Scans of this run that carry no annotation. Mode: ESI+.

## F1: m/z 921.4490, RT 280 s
# m/z|Relative intensity
301.1405|0.184
643.2914|1.000
921.4434|0.705

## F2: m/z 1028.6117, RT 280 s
# m/z|Relative intensity
391.2845|0.031
509.1885|0.035
565.2476|0.060
621.3103|1.000
638.3375|0.459
1028.6173|0.179

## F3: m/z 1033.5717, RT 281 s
# m/z|Relative intensity
413.2659|0.390
643.2900|0.720
1033.5698|1.000

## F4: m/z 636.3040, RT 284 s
# m/z|Relative intensity
453.1137|0.182
509.1757|0.386
509.2073|0.251
565.2274|0.366
619.2769|0.213
619.3036|0.737
619.3320|0.170
621.3049|1.000
621.3259|0.296

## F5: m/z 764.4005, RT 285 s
# m/z|Relative intensity
102.0921|0.022
143.1179|0.023
143.1545|0.196
144.1094|0.028
144.1570|0.051
282.2781|0.050
383.2570|0.034
385.2753|0.074
509.1858|0.069
526.2938|0.021
565.2446|0.081
579.5262|0.031
621.3080|1.000
623.4977|0.122
663.3225|0.216
704.3059|0.101
746.5172|0.062

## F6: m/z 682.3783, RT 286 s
# m/z|Relative intensity
279.1148|0.020
335.1777|0.028
336.1809|0.030
453.1231|0.025
454.1271|0.031
509.1859|0.086
510.1890|0.189
565.2470|0.049
566.2515|0.188
621.3096|0.135
622.3145|1.000
682.3754|0.204

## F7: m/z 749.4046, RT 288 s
# m/z|Relative intensity
87.0561|0.105
129.1023|0.422
184.0726|0.253
185.0775|0.039
544.4333|0.020
566.4144|0.028
566.4382|0.040
643.2985|0.109
690.4061|0.027
690.4393|0.067
746.9886|0.025
749.4075|1.000

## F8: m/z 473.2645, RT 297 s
# m/z|Relative intensity
59.0620|0.162
88.1122|0.020
99.0805|0.021
301.1432|0.023
305.1409|0.027
386.3563|0.021
413.2642|0.218
414.2624|0.011
417.1635|0.118
424.3488|0.032
456.4030|0.011
473.2635|1.000

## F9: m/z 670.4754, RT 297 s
# m/z|Relative intensity
59.0594|0.017
83.0454|0.006
105.0723|0.009
119.0828|0.048
129.0557|0.031
135.0776|0.014
239.2236|0.009
239.2465|0.033
301.1354|0.005
385.2849|0.036
385.3111|0.024
387.2543|0.006
413.2647|0.025
501.3726|0.095
505.3508|0.010
505.3784|0.014
519.3474|0.007
519.3709|0.143
539.4255|0.021
625.3732|0.034
625.4062|0.077
625.4254|0.023
625.4556|0.015
653.4160|0.050
653.4437|0.046
653.4698|0.176
670.4737|1.000

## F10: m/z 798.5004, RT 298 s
# m/z|Relative intensity
149.0227|0.148
167.0300|0.039
184.0721|0.554
219.1763|0.056
233.1573|0.027
261.1455|0.033
279.1558|0.051
337.2749|0.031
363.2936|0.030
364.3087|0.026
391.2840|0.850
408.3032|0.033
609.4882|0.033
615.4386|0.124
615.4843|0.041
739.4420|0.122
739.4813|0.106
780.5543|1.000
781.5087|0.040
798.4968|0.818

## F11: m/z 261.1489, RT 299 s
# m/z|Relative intensity
59.0624|0.081
98.9755|1.000
99.9761|0.053
99.9832|0.105
140.0016|0.790
159.0012|0.397
200.0129|0.149
200.0548|0.149
201.0242|0.149
201.0372|0.074
201.0952|0.223
220.1012|0.156
226.1434|0.711

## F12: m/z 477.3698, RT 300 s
# m/z|Relative intensity
59.0625|0.342
83.0892|0.012
86.0720|0.012
149.0222|0.016
417.1655|0.072
417.2941|0.013
427.3559|0.026
445.3739|0.040
459.3897|0.020
460.2583|0.020
477.3743|1.000

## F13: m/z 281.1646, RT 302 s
# m/z|Relative intensity
93.0332|0.023
121.0255|0.028
122.0298|0.030
123.0308|0.037
149.0229|0.497
150.0252|0.717
151.0271|1.000
205.0819|0.040
206.0905|0.079
207.0932|0.204
281.1642|0.281

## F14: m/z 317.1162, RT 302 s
# m/z|Relative intensity
98.9748|0.074
128.9592|0.070
214.1004|0.018
253.1460|0.020
256.9664|0.238
317.1126|1.000

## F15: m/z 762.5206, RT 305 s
# m/z|Relative intensity
184.0735|0.263
185.0746|0.122
219.1865|0.053
220.1802|0.038
313.2804|0.072
385.2795|0.040
399.2476|0.020
399.2729|0.041
413.2663|0.021
508.2715|0.046
573.4545|0.025
573.4890|1.000
579.4360|0.209
620.4636|0.038
620.4812|0.051
621.4885|0.650
621.5435|0.038
633.3312|0.064
703.4550|0.231
703.5122|0.054
704.5034|0.020
704.5308|0.027
745.4626|0.091
745.4924|0.063

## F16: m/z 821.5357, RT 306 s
# m/z|Relative intensity
184.0733|0.036
219.1731|0.015
311.2331|0.007
337.2652|0.005
339.2892|0.209
340.2822|0.006
385.2732|0.109
481.2466|0.010
482.2193|0.006
635.4819|0.007
636.5049|0.006
638.4789|0.022
638.5077|0.007
649.5149|0.018
680.4895|0.008
692.3902|0.009
761.4597|0.009
762.4745|0.019
803.5129|0.012
803.5460|0.010
804.5169|0.009
804.5491|0.005
821.5414|1.000

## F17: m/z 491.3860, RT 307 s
# m/z|Relative intensity
59.0626|0.183
100.1108|0.038
101.0730|0.012
101.1067|0.110
357.2974|0.052
459.3884|0.020
473.5016|0.020
474.3065|0.020
491.3908|1.000

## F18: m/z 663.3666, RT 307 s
# m/z|Relative intensity
59.0620|0.146
495.2705|0.040
522.4413|0.013
542.9287|0.019
551.3210|0.019
551.3556|0.026
603.3180|0.027
607.3823|0.088
607.4158|0.014
661.2662|0.028
661.3424|0.014
663.3704|1.000

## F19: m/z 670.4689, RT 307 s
# m/z|Relative intensity
119.0863|0.151
135.0827|0.031
239.2355|0.087
385.2990|0.325
501.3580|0.181
517.7097|0.028
519.3740|0.535
519.4131|0.033
629.2946|0.024
635.4491|0.031
653.4480|1.000
653.5285|0.031
670.4755|0.939

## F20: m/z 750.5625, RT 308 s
# m/z|Relative intensity
146.9807|0.076
184.0722|0.146
496.3422|0.043
545.4551|0.167
561.4843|0.110
567.4361|0.861
691.4269|1.000

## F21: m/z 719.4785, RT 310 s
# m/z|Relative intensity
184.0718|0.116
219.1741|0.346
278.1211|0.010
301.1486|0.034
301.1645|0.010
441.2947|0.138
441.3232|0.025
496.2598|0.009
496.2787|0.035
496.3125|0.018
497.3003|0.009
578.4688|0.009
578.5367|0.009
617.1873|0.020
702.4040|0.010
702.4440|0.361
719.4730|1.000

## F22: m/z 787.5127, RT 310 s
# m/z|Relative intensity
184.0717|0.112
185.0760|0.024
646.4924|0.033
728.5156|0.093
729.5258|1.000
750.5078|0.051
787.5096|0.152

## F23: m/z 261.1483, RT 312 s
# m/z|Relative intensity
59.0622|0.305
79.0518|0.176
98.9754|0.387
99.9748|0.588
129.1025|0.113
140.0049|0.235
141.0073|0.572
159.0005|1.000
159.0323|0.625
160.0007|0.376
160.0350|0.251
200.0584|0.561
201.0658|0.562
201.0908|0.141
220.0558|0.441

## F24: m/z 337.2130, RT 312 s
# m/z|Relative intensity
59.0625|1.000
279.0988|0.026
337.2154|0.647

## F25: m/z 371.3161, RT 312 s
# m/z|Relative intensity
55.0544|0.045
59.0622|0.509
83.0497|0.018
101.0574|0.030
111.0425|0.180
129.0536|0.557
147.0585|0.097
241.1761|0.047
241.1864|0.094
241.1963|0.062
259.1820|0.129
259.1975|0.097
266.9926|0.033
268.9785|0.165
336.3295|0.276
354.2608|0.038
354.3578|0.189
371.3124|1.000

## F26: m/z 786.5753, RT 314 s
# m/z|Relative intensity
184.0717|0.158
645.4902|0.070
728.5226|1.000
786.5811|0.420

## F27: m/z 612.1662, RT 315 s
# m/z|Relative intensity
207.0286|0.115
223.0629|0.265
266.9938|0.036
267.0084|0.038
281.0498|1.000
297.0789|0.564
299.0607|0.149
355.0712|0.823
357.0677|0.025
371.0958|0.048
371.1057|0.052
373.0660|0.045
373.0857|0.045
487.0501|0.044
595.1456|0.303
612.1627|0.836

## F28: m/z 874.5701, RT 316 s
# m/z|Relative intensity
669.4848|0.044
691.4707|0.962
815.4650|1.000
816.5552|0.044

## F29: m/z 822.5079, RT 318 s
# m/z|Relative intensity
184.0726|0.465
496.3411|0.101
623.4990|0.168
804.5526|1.000

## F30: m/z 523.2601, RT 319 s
# m/z|Relative intensity
77.0392|0.007
79.0553|0.007
91.0613|0.007
107.0493|0.031
117.0686|0.024
131.0418|0.006
131.0824|0.022
131.0925|0.011
133.0690|0.010
145.0620|0.006
145.0722|0.006
159.0204|0.034
159.0803|0.251
165.0857|0.019
215.0826|0.055
253.1223|0.103
356.2888|0.014
487.4607|0.027
505.4737|0.050
523.2588|1.000

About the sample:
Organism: Mus musculus
Sample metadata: method: positive mode; genotype: mdx/mTR mutant; health: muscular dystrophy model; material: tibialis anterior skeletal muscle
Data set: Metabolomics Workbench ST000753 - GNPS - Comparison of the metabolome and lipidome of wild type and mdx/mTR mice
Accession: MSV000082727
